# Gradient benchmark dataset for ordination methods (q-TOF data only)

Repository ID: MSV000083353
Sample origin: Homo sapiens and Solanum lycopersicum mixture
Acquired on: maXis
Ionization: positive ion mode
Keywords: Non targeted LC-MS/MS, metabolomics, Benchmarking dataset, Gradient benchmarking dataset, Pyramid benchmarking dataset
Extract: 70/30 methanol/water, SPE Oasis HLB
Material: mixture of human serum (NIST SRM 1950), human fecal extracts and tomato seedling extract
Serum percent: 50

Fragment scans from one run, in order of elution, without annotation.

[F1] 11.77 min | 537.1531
167.056 | 14; 223.064 | 68; 224.064 | 14; 225.045 | 56; 226.045 | 10;
227.041 | 14; 267.001 | 17; 281.052 | 16; 282.056 | 7; 285.010 | 100;
286.012 | 17; 287.008 | 16; 299.063 | 75; 300.064 | 28; 301.063 | 13;
303.019 | 14; 355.070 | 82; 356.068 | 22; 357.069 | 22; 359.036 | 11;
371.113 | 8; 535.279 | 8

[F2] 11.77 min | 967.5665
171.194 | 3; 187.209 | 3; 226.945 | 3; 309.085 | 3; 322.062 | 3;
326.373 | 3; 408.211 | 3; 423.058 | 3; 493.745 | 3; 507.411 | 4;
540.790 | 3; 606.451 | 3; 635.254 | 3; 657.128 | 3; 659.370 | 4;
711.317 | 8; 731.961 | 3; 805.515 | 4; 820.622 | 3; 827.491 | 10;
828.481 | 4; 967.559 | 100

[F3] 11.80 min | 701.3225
86.099 | 4; 163.069 | 4; 184.074 | 100; 185.076 | 5; 185.161 | 3;
239.093 | 3; 264.266 | 3; 307.228 | 3; 329.031 | 3; 335.126 | 3;
344.253 | 3; 348.186 | 3; 430.846 | 4; 529.971 | 3; 587.476 | 3;
635.578 | 3; 640.877 | 3; 655.275 | 3; 669.286 | 9; 670.307 | 3;
671.305 | 3; 701.322 | 8

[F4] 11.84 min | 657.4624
164.079 | 6; 184.076 | 8; 194.125 | 5; 209.066 | 5; 263.199 | 5;
267.159 | 6; 271.086 | 5; 273.143 | 5; 297.066 | 5; 309.124 | 6;
321.240 | 6; 327.230 | 5; 333.797 | 6; 339.147 | 7; 369.036 | 6;
495.216 | 6; 495.474 | 5; 512.399 | 5; 544.405 | 5; 563.228 | 7;
613.269 | 5; 657.456 | 100

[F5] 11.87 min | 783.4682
97.099 | 2; 109.014 | 1; 125.002 | 3; 146.982 | 5; 147.119 | 1;
184.074 | 100; 185.077 | 7; 235.208 | 1; 287.165 | 1; 295.128 | 2;
312.166 | 1; 336.125 | 1; 366.245 | 1; 502.276 | 1; 505.240 | 3;
519.292 | 6; 597.487 | 1; 621.416 | 1; 721.470 | 2; 723.482 | 1;
780.522 | 2; 783.464 | 24

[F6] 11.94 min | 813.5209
98.067 | 2; 124.996 | 2; 184.074 | 100; 185.075 | 9; 186.081 | 3;
192.985 | 2; 194.102 | 2; 230.115 | 2; 238.109 | 2; 277.177 | 2;
294.874 | 2; 335.218 | 2; 384.732 | 2; 482.929 | 2; 484.180 | 2;
519.297 | 4; 535.295 | 8; 537.278 | 2; 810.604 | 4; 811.479 | 2;
811.620 | 2; 813.511 | 33

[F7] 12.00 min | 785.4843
86.097 | 1; 125.001 | 2; 149.022 | 1; 159.118 | 1; 183.106 | 1;
184.073 | 100; 185.078 | 7; 186.077 | 3; 275.200 | 1; 277.214 | 1;
317.208 | 2; 362.098 | 1; 368.113 | 1; 478.311 | 2; 491.262 | 6;
492.258 | 2; 535.294 | 3; 536.291 | 2; 598.511 | 1; 623.437 | 1;
722.492 | 1; 785.478 | 30

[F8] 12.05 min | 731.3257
93.070 | 7; 184.073 | 100; 250.248 | 5; 262.252 | 9; 268.263 | 6;
272.263 | 8; 276.232 | 11; 277.200 | 6; 280.265 | 18; 364.315 | 4;
534.484 | 9; 581.276 | 5; 597.267 | 11; 598.280 | 5; 613.295 | 5;
613.484 | 6; 656.299 | 7; 657.286 | 6; 658.317 | 6; 699.301 | 13;
700.299 | 9; 731.327 | 19

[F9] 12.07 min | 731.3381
184.074 | 100; 185.079 | 6; 245.232 | 5; 250.256 | 7; 262.258 | 22;
263.247 | 7; 268.265 | 16; 276.238 | 5; 280.264 | 33; 281.265 | 7;
534.488 | 8; 552.500 | 19; 553.291 | 5; 597.276 | 7; 612.310 | 5;
613.297 | 8; 614.298 | 5; 656.276 | 5; 657.286 | 7; 699.299 | 24;
700.298 | 6; 731.332 | 23

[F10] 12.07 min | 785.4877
124.998 | 2; 135.083 | 1; 159.186 | 1; 184.074 | 100; 185.075 | 4;
186.093 | 2; 211.171 | 1; 243.088 | 1; 244.081 | 1; 273.182 | 2;
275.208 | 2; 291.197 | 2; 292.200 | 1; 339.223 | 1; 363.266 | 2;
491.254 | 4; 505.259 | 2; 507.263 | 6; 510.170 | 1; 519.307 | 2;
745.454 | 1; 785.480 | 29

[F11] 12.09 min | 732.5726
86.100 | 7; 107.087 | 9; 149.134 | 7; 184.074 | 100; 191.180 | 9;
233.233 | 7; 245.228 | 6; 250.251 | 16; 251.253 | 7; 262.251 | 45;
263.234 | 24; 268.263 | 25; 272.260 | 15; 280.263 | 56; 281.252 | 9;
298.277 | 11; 534.484 | 14; 552.495 | 31; 553.507 | 13; 597.269 | 11;
667.265 | 6; 699.314 | 13

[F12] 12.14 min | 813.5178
97.028 | 1; 105.074 | 1; 124.998 | 1; 133.092 | 1; 145.101 | 1;
184.074 | 58; 185.077 | 3; 195.097 | 1; 237.071 | 1; 259.206 | 1;
284.819 | 1; 317.201 | 1; 335.263 | 1; 497.319 | 1; 519.296 | 18;
520.297 | 6; 521.313 | 1; 535.289 | 8; 536.298 | 2; 810.596 | 2;
811.599 | 2; 813.511 | 100

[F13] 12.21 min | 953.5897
137.953 | 7; 229.195 | 6; 264.748 | 6; 285.249 | 6; 301.226 | 7;
337.927 | 6; 402.725 | 7; 416.937 | 7; 461.391 | 6; 478.283 | 6;
487.141 | 6; 555.363 | 6; 659.357 | 14; 682.439 | 7; 697.338 | 10;
785.485 | 8; 813.478 | 11; 813.512 | 17; 814.493 | 12; 815.520 | 8;
851.842 | 6; 953.583 | 100

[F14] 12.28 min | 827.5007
139.059 | 4; 159.061 | 4; 184.077 | 5; 299.125 | 4; 305.979 | 5;
331.190 | 17; 335.261 | 9; 354.167 | 5; 483.331 | 5; 519.293 | 23;
520.305 | 9; 531.255 | 9; 549.273 | 5; 585.871 | 5; 703.406 | 5;
729.417 | 6; 730.424 | 7; 809.380 | 5; 809.473 | 15; 810.478 | 6;
825.589 | 5; 827.490 | 100

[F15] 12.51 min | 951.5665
145.100 | 5; 155.099 | 6; 181.121 | 5; 242.252 | 5; 271.903 | 5;
275.209 | 6; 293.173 | 6; 315.179 | 5; 326.007 | 5; 334.798 | 5;
352.212 | 6; 354.703 | 6; 447.737 | 5; 466.435 | 6; 519.290 | 5;
597.486 | 6; 695.342 | 6; 697.314 | 5; 811.499 | 28; 812.499 | 13;
934.237 | 6; 951.556 | 100

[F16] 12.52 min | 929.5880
135.116 | 7; 145.100 | 6; 147.116 | 10; 179.142 | 13; 184.075 | 18;
219.175 | 80; 220.178 | 8; 247.207 | 7; 257.184 | 9; 275.160 | 7;
275.200 | 78; 276.200 | 13; 313.270 | 61; 314.279 | 10; 349.237 | 42;
350.245 | 8; 351.241 | 8; 587.463 | 100; 588.475 | 39; 589.469 | 13;
601.180 | 6; 838.450 | 7

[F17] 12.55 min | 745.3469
105.072 | 7; 184.074 | 100; 186.105 | 7; 261.076 | 7; 267.177 | 8;
404.751 | 8; 502.998 | 9; 507.274 | 7; 607.330 | 8; 611.283 | 13;
612.295 | 12; 627.321 | 11; 639.277 | 9; 656.311 | 10; 670.296 | 17;
685.313 | 7; 709.108 | 8; 713.321 | 32; 714.300 | 8; 714.355 | 8;
715.308 | 10; 742.517 | 8

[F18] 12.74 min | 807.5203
118.095 | 1; 125.004 | 3; 146.981 | 1; 166.102 | 1; 183.969 | 1;
184.074 | 100; 185.082 | 4; 253.112 | 1; 284.821 | 1; 299.195 | 1;
313.286 | 1; 329.046 | 1; 337.019 | 1; 355.300 | 1; 375.133 | 1;
381.795 | 1; 398.027 | 1; 497.317 | 3; 553.121 | 1; 737.911 | 1;
747.506 | 1; 807.520 | 21

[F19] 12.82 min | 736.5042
105.071 | 5; 106.076 | 6; 181.089 | 5; 184.073 | 100; 185.074 | 8;
215.176 | 6; 233.197 | 12; 249.188 | 5; 277.180 | 6; 289.114 | 5;
295.245 | 5; 307.224 | 24; 308.231 | 14; 309.236 | 7; 333.242 | 5;
351.211 | 5; 363.194 | 5; 480.200 | 5; 491.260 | 6; 621.452 | 5;
625.432 | 6; 734.568 | 5

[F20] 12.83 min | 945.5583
185.873 | 5; 187.927 | 4; 197.045 | 6; 235.034 | 5; 247.210 | 5;
271.167 | 5; 327.022 | 5; 364.089 | 6; 447.275 | 5; 467.152 | 5;
504.214 | 5; 542.304 | 5; 587.441 | 7; 619.522 | 5; 657.199 | 6;
659.867 | 5; 667.352 | 9; 681.345 | 10; 780.564 | 5; 783.489 | 7;
785.502 | 6; 945.547 | 100

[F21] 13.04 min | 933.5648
109.102 | 8; 179.144 | 10; 180.145 | 7; 184.889 | 6; 239.230 | 8;
241.193 | 7; 248.208 | 5; 259.205 | 7; 277.211 | 13; 278.234 | 8;
313.277 | 10; 351.252 | 7; 369.344 | 6; 493.274 | 6; 589.480 | 12;
590.480 | 9; 597.418 | 10; 601.034 | 6; 655.280 | 8; 655.319 | 9;
682.363 | 7; 933.551 | 100

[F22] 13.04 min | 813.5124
119.086 | 1; 167.135 | 1; 175.151 | 1; 184.074 | 100; 185.055 | 1;
185.078 | 8; 186.079 | 3; 187.147 | 1; 237.985 | 1; 240.189 | 1;
286.235 | 1; 519.285 | 5; 520.286 | 3; 521.310 | 2; 535.291 | 3;
536.290 | 1; 810.551 | 1; 810.598 | 2; 811.621 | 2; 813.514 | 26

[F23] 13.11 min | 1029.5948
127.035 | 3; 155.033 | 3; 166.056 | 3; 257.754 | 3; 309.662 | 4;
314.206 | 4; 357.999 | 4; 368.975 | 3; 424.334 | 3; 443.296 | 3;
591.437 | 3; 607.282 | 6; 629.220 | 11; 629.274 | 100; 630.193 | 3;
630.275 | 44; 631.294 | 7; 632.272 | 3; 633.863 | 3; 643.665 | 3;
968.523 | 3; 1027.600 | 3

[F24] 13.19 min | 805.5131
109.098 | 7; 146.982 | 15; 157.120 | 8; 184.041 | 7; 184.072 | 86;
187.035 | 5; 217.121 | 7; 229.148 | 6; 262.226 | 6; 284.829 | 6;
289.215 | 6; 313.276 | 6; 333.236 | 6; 335.259 | 9; 338.912 | 6;
496.777 | 6; 497.310 | 19; 549.267 | 23; 623.504 | 13; 625.497 | 6;
747.497 | 11; 805.504 | 100

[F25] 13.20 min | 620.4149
269.939 | 4; 289.944 | 5; 291.941 | 4; 329.957 | 4; 331.955 | 10;
349.962 | 4; 351.962 | 8; 353.956 | 4; 373.967 | 4; 393.971 | 21;
395.965 | 4; 413.977 | 14; 415.974 | 14; 455.987 | 18; 457.985 | 7;
475.995 | 24; 477.990 | 37; 478.985 | 4; 540.006 | 100; 541.008 | 10;
558.017 | 36; 559.021 | 4

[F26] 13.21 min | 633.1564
133.087 | 7; 135.973 | 6; 175.115 | 5; 223.061 | 8; 225.061 | 8;
226.046 | 5; 226.066 | 5; 231.177 | 5; 284.053 | 8; 285.013 | 6;
287.010 | 7; 299.056 | 5; 301.065 | 10; 356.068 | 8; 357.070 | 8;
358.068 | 6; 361.024 | 8; 519.403 | 11; 545.248 | 7; 573.255 | 6;
605.286 | 5; 633.153 | 100

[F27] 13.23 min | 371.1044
149.099 | 7; 151.020 | 5; 167.060 | 17; 169.032 | 7; 184.072 | 7;
223.036 | 5; 225.047 | 14; 250.979 | 5; 267.001 | 31; 267.999 | 14;
268.986 | 24; 269.977 | 13; 281.050 | 12; 282.043 | 7; 283.025 | 7;
285.010 | 100; 286.010 | 31; 299.059 | 56; 300.064 | 8; 303.022 | 7;
333.966 | 5; 355.424 | 5

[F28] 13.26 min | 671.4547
98.986 | 5; 117.080 | 5; 147.116 | 4; 183.037 | 7; 190.895 | 4;
209.088 | 6; 264.235 | 4; 275.079 | 5; 278.301 | 4; 305.171 | 5;
335.059 | 4; 335.181 | 41; 336.185 | 11; 371.288 | 4; 391.209 | 35;
392.217 | 4; 416.240 | 4; 501.268 | 4; 544.499 | 5; 639.277 | 4;
669.468 | 6; 671.450 | 100

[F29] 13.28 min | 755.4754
98.985 | 1; 125.000 | 1; 184.073 | 100; 185.081 | 2; 284.810 | 1;
491.259 | 5; 492.271 | 1; 505.274 | 2; 629.448 | 2; 639.448 | 1;
755.468 | 22

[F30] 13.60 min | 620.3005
287.948 | 5; 289.944 | 6; 331.954 | 13; 351.961 | 9; 393.972 | 21;
413.978 | 14; 415.974 | 13; 455.989 | 22; 457.985 | 7; 459.218 | 6;
460.225 | 5; 461.232 | 9; 475.994 | 22; 477.990 | 40; 533.256 | 8;
540.006 | 100; 541.011 | 8; 558.017 | 36; 561.285 | 89; 562.291 | 29;
593.278 | 10; 594.284 | 5

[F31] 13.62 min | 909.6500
103.096 | 5; 140.068 | 6; 173.026 | 4; 231.901 | 5; 243.146 | 5;
245.978 | 5; 282.008 | 5; 282.053 | 5; 285.189 | 5; 302.071 | 5;
305.924 | 9; 305.980 | 18; 307.981 | 7; 313.271 | 5; 331.198 | 5;
415.160 | 6; 426.024 | 5; 615.110 | 5; 633.396 | 5; 699.627 | 4;
713.339 | 4; 909.648 | 100

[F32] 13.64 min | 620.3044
393.970 | 7; 413.979 | 4; 415.973 | 5; 455.988 | 7; 459.217 | 5;
460.225 | 7; 461.233 | 10; 462.237 | 3; 475.995 | 7; 477.990 | 12;
505.227 | 4; 533.258 | 7; 534.258 | 3; 540.007 | 37; 541.012 | 4;
558.018 | 13; 561.286 | 100; 562.289 | 37; 563.292 | 6; 575.266 | 4;
593.277 | 13; 594.282 | 5

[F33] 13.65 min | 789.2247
125.000 | 2; 184.074 | 100; 185.078 | 16; 186.077 | 6; 309.127 | 2;
315.291 | 2; 319.233 | 2; 325.172 | 2; 466.051 | 2; 561.288 | 3;
562.291 | 3; 563.286 | 2; 580.377 | 2; 621.223 | 2; 621.307 | 29;
622.234 | 3; 622.313 | 15; 623.305 | 4; 786.594 | 2; 787.445 | 2;
787.525 | 2; 787.584 | 2

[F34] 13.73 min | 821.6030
152.995 | 4; 184.072 | 15; 221.126 | 4; 227.082 | 4; 239.085 | 4;
256.810 | 4; 271.169 | 4; 276.944 | 4; 305.980 | 5; 308.051 | 4;
336.256 | 6; 371.125 | 4; 401.981 | 4; 413.268 | 6; 432.324 | 5;
439.105 | 5; 485.183 | 5; 490.078 | 4; 492.057 | 4; 657.519 | 4;
818.554 | 4; 821.598 | 100

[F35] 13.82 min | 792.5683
85.029 | 5; 121.101 | 4; 153.124 | 4; 171.114 | 4; 179.140 | 8;
184.075 | 100; 185.079 | 11; 215.186 | 4; 231.175 | 4; 261.216 | 4;
277.223 | 4; 307.198 | 4; 307.225 | 12; 331.268 | 7; 335.257 | 17;
337.274 | 13; 345.671 | 4; 351.258 | 9; 369.775 | 4; 613.490 | 14;
789.489 | 5; 792.558 | 8

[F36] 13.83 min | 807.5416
109.104 | 3; 121.101 | 4; 147.115 | 2; 159.118 | 2; 175.146 | 2;
184.074 | 100; 185.077 | 7; 203.182 | 2; 213.168 | 2; 215.178 | 2;
233.191 | 2; 259.209 | 2; 261.226 | 2; 306.280 | 2; 307.224 | 13;
308.229 | 3; 309.240 | 2; 335.259 | 13; 336.267 | 2; 567.445 | 2;
568.444 | 2; 585.445 | 2

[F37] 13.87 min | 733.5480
97.069 | 3; 121.097 | 4; 123.079 | 5; 137.061 | 3; 138.068 | 3;
184.074 | 100; 185.071 | 4; 258.184 | 3; 259.098 | 3; 268.054 | 3;
277.177 | 3; 278.219 | 3; 281.233 | 3; 305.139 | 4; 316.128 | 3;
390.424 | 3; 414.304 | 4; 603.445 | 4; 623.430 | 5; 730.500 | 4;
731.528 | 4; 733.543 | 34

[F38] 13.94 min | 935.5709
123.079 | 6; 161.131 | 5; 165.091 | 5; 200.237 | 6; 237.147 | 5;
260.930 | 5; 286.992 | 6; 287.251 | 7; 305.988 | 13; 325.337 | 5;
338.278 | 6; 351.259 | 6; 353.269 | 9; 491.253 | 6; 605.008 | 6;
657.359 | 8; 675.507 | 6; 769.435 | 9; 769.484 | 33; 770.476 | 9;
881.494 | 6; 935.565 | 100

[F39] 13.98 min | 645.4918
121.103 | 7; 162.888 | 5; 171.015 | 5; 175.149 | 5; 176.111 | 5;
184.887 | 6; 189.130 | 6; 195.139 | 6; 232.931 | 5; 278.188 | 6;
281.157 | 6; 313.256 | 7; 333.202 | 5; 339.290 | 5; 349.160 | 5;
367.307 | 6; 390.226 | 6; 517.392 | 5; 520.386 | 5; 618.172 | 5;
643.478 | 5; 645.493 | 100

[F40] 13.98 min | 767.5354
105.069 | 6; 131.085 | 6; 175.116 | 5; 179.148 | 4; 184.074 | 100;
185.076 | 5; 190.953 | 4; 219.137 | 7; 219.174 | 20; 220.175 | 7;
229.121 | 4; 275.201 | 28; 276.207 | 4; 313.275 | 28; 314.285 | 7;
349.243 | 7; 491.261 | 11; 519.292 | 9; 587.458 | 11; 588.472 | 11;
653.478 | 6; 723.487 | 4

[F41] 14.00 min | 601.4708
123.018 | 6; 135.115 | 5; 142.048 | 6; 142.081 | 5; 155.083 | 5;
159.121 | 5; 171.111 | 5; 173.115 | 6; 184.990 | 5; 192.143 | 5;
202.143 | 5; 225.169 | 6; 237.151 | 7; 271.149 | 6; 276.965 | 6;
295.160 | 5; 344.088 | 6; 371.323 | 5; 426.653 | 5; 476.196 | 5;
558.014 | 5; 601.466 | 100

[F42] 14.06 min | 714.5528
137.136 | 6; 184.076 | 11; 195.141 | 6; 233.230 | 7; 245.186 | 6;
245.233 | 5; 250.252 | 15; 262.200 | 10; 262.253 | 100; 263.260 | 24;
269.138 | 6; 272.259 | 13; 277.219 | 7; 280.265 | 20; 281.266 | 7;
292.202 | 6; 516.472 | 12; 517.485 | 6; 518.489 | 9; 534.484 | 14;
535.492 | 6; 601.442 | 10

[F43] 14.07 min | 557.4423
77.031 | 6; 154.088 | 6; 155.086 | 6; 171.120 | 6; 177.160 | 5;
179.049 | 5; 179.111 | 5; 190.106 | 5; 193.123 | 5; 195.100 | 5;
209.875 | 6; 229.060 | 5; 263.175 | 7; 289.006 | 5; 293.108 | 9;
297.135 | 10; 351.995 | 5; 359.187 | 7; 360.847 | 7; 368.897 | 6;
371.884 | 5; 557.441 | 100

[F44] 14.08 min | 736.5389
124.997 | 2; 184.074 | 26; 184.897 | 2; 185.041 | 2; 198.978 | 1;
275.199 | 2; 277.187 | 2; 278.185 | 1; 300.272 | 2; 304.279 | 2;
305.268 | 2; 329.188 | 1; 343.281 | 2; 397.732 | 1; 555.519 | 2;
609.449 | 2; 623.427 | 3; 625.473 | 1; 627.414 | 2; 627.464 | 2;
673.389 | 2; 736.534 | 100

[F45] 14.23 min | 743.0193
184.073 | 100; 233.224 | 11; 262.253 | 96; 263.256 | 29; 280.256 | 18;
354.198 | 17; 355.198 | 27; 356.190 | 9; 414.215 | 41; 415.206 | 8;
416.207 | 14; 442.233 | 12; 516.471 | 15; 517.479 | 15; 520.293 | 9;
534.493 | 21; 535.497 | 9; 608.420 | 9; 627.455 | 12; 696.541 | 10;
739.538 | 21; 740.537 | 16

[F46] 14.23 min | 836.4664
184.072 | 100; 185.075 | 8; 193.164 | 5; 226.040 | 5; 239.230 | 5;
260.158 | 5; 281.327 | 5; 293.170 | 5; 338.285 | 5; 356.149 | 5;
362.094 | 5; 368.082 | 5; 384.176 | 5; 449.272 | 8; 575.496 | 21;
576.474 | 5; 608.388 | 7; 694.099 | 5; 718.518 | 11; 719.514 | 7;
734.514 | 23; 735.522 | 11

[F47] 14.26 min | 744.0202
171.992 | 8; 184.074 | 100; 250.256 | 10; 262.253 | 80; 263.259 | 40;
264.256 | 8; 270.058 | 7; 280.268 | 15; 354.194 | 13; 355.200 | 17;
357.197 | 16; 387.183 | 7; 414.217 | 20; 415.211 | 12; 416.210 | 9;
424.231 | 13; 442.227 | 11; 516.483 | 10; 517.484 | 10; 534.478 | 12;
608.412 | 10; 696.530 | 8

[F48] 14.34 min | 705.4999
109.102 | 11; 125.113 | 5; 134.980 | 10; 135.981 | 5; 142.131 | 5;
184.075 | 100; 184.897 | 6; 185.079 | 16; 210.805 | 5; 250.945 | 6;
307.223 | 7; 317.244 | 5; 333.241 | 5; 342.411 | 6; 393.190 | 6;
429.242 | 5; 507.406 | 8; 508.166 | 5; 523.987 | 5; 595.467 | 23;
597.480 | 5; 702.537 | 6

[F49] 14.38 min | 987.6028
105.070 | 3; 134.992 | 3; 195.189 | 3; 261.176 | 3; 261.216 | 4;
271.903 | 4; 272.803 | 4; 277.880 | 3; 285.810 | 4; 289.967 | 4;
309.124 | 4; 323.913 | 4; 363.241 | 4; 364.285 | 5; 554.021 | 4;
585.038 | 4; 681.284 | 4; 681.344 | 8; 682.351 | 6; 709.383 | 6;
825.525 | 3; 987.595 | 100

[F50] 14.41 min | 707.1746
184.073 | 24; 190.907 | 6; 217.194 | 6; 223.068 | 7; 225.047 | 10;
225.796 | 6; 226.044 | 7; 286.020 | 7; 299.064 | 11; 300.067 | 7;
301.062 | 8; 311.269 | 8; 313.270 | 7; 355.069 | 10; 356.069 | 10;
357.072 | 18; 359.027 | 8; 360.029 | 8; 573.486 | 11; 595.471 | 18;
596.473 | 6; 707.169 | 100

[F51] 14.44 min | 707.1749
167.055 | 2; 184.071 | 2; 223.062 | 5; 224.067 | 3; 225.048 | 3;
227.041 | 2; 285.009 | 6; 286.014 | 2; 287.010 | 4; 299.062 | 7;
300.060 | 4; 301.059 | 4; 355.071 | 8; 356.071 | 7; 357.070 | 11;
358.068 | 3; 359.029 | 5; 360.028 | 3; 361.027 | 5; 431.088 | 3;
595.469 | 3; 707.170 | 100

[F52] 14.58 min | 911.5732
184.070 | 10; 269.993 | 8; 283.019 | 70; 299.108 | 9; 305.979 | 24;
306.982 | 10; 321.168 | 8; 324.993 | 9; 325.978 | 7; 377.156 | 8;
410.940 | 9; 471.402 | 8; 553.956 | 7; 562.591 | 7; 588.338 | 7;
655.324 | 9; 659.366 | 8; 729.379 | 7; 749.522 | 8; 908.489 | 8;
909.534 | 13; 911.573 | 100

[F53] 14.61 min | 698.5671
94.068 | 3; 137.133 | 3; 149.132 | 2; 184.072 | 14; 191.132 | 4;
233.228 | 4; 250.250 | 6; 251.256 | 3; 255.101 | 2; 256.265 | 3;
262.253 | 100; 263.256 | 19; 275.204 | 3; 277.211 | 3; 280.262 | 18;
365.187 | 3; 500.495 | 4; 518.492 | 10; 519.495 | 7; 573.497 | 3;
680.557 | 3; 681.535 | 2

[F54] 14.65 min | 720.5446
81.073 | 3; 106.068 | 2; 120.088 | 2; 121.105 | 2; 134.979 | 2;
135.117 | 2; 161.135 | 2; 163.145 | 2; 184.004 | 2; 184.073 | 5;
203.061 | 2; 278.219 | 2; 283.284 | 2; 302.111 | 2; 304.238 | 2;
322.154 | 2; 426.127 | 2; 471.374 | 2; 537.507 | 3; 595.486 | 3;
688.940 | 2; 720.537 | 100

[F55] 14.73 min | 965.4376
91.040 | 3; 192.017 | 2; 205.097 | 2; 285.052 | 2; 291.220 | 2;
291.964 | 2; 333.286 | 2; 336.257 | 2; 498.338 | 2; 519.289 | 11;
520.027 | 2; 520.299 | 4; 557.048 | 2; 621.370 | 2; 656.454 | 2;
797.415 | 5; 797.518 | 100; 798.404 | 2; 798.520 | 44; 799.350 | 3;
799.515 | 9; 800.545 | 3

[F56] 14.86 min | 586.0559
105.071 | 8; 107.081 | 7; 121.066 | 7; 123.078 | 8; 125.993 | 7;
127.088 | 8; 163.118 | 9; 171.122 | 10; 257.240 | 8; 267.947 | 7;
299.146 | 7; 351.960 | 7; 391.993 | 8; 393.969 | 14; 434.001 | 7;
475.997 | 20; 476.984 | 7; 494.006 | 7; 558.018 | 100; 559.026 | 10;
560.031 | 10; 586.054 | 21

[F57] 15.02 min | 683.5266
111.120 | 3; 125.018 | 7; 173.133 | 2; 231.161 | 2; 241.194 | 2;
259.205 | 3; 263.013 | 2; 263.234 | 2; 299.234 | 3; 311.254 | 3;
341.247 | 2; 401.170 | 2; 401.266 | 100; 402.273 | 27; 403.275 | 8;
569.462 | 2; 571.485 | 2; 573.489 | 6; 574.498 | 2; 679.351 | 2;
681.335 | 2; 683.521 | 79

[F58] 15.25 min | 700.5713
121.102 | 3; 127.037 | 5; 143.082 | 4; 155.104 | 3; 184.073 | 23;
236.238 | 5; 252.269 | 10; 256.267 | 6; 264.191 | 3; 264.269 | 100;
265.271 | 28; 266.278 | 4; 282.279 | 18; 363.240 | 3; 490.495 | 4;
520.504 | 6; 521.464 | 3; 521.506 | 6; 559.521 | 4; 573.493 | 4;
682.561 | 4; 683.548 | 6

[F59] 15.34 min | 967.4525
102.054 | 2; 117.916 | 2; 128.996 | 2; 164.107 | 2; 237.048 | 3;
254.940 | 2; 260.807 | 2; 339.182 | 2; 371.269 | 3; 375.222 | 2;
410.426 | 2; 412.208 | 3; 519.294 | 6; 520.289 | 2; 521.331 | 3;
522.259 | 2; 799.254 | 2; 799.390 | 3; 799.530 | 100; 800.468 | 6;
800.531 | 46; 801.535 | 10

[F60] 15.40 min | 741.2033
149.048 | 20; 167.057 | 44; 184.075 | 24; 221.083 | 15; 223.069 | 10;
225.043 | 33; 239.092 | 42; 262.257 | 18; 281.052 | 26; 282.056 | 10;
285.012 | 20; 299.062 | 100; 300.064 | 32; 301.061 | 15; 306.279 | 13;
341.025 | 20; 344.978 | 20; 355.070 | 16; 359.031 | 50; 360.031 | 19;
361.029 | 13; 415.033 | 22
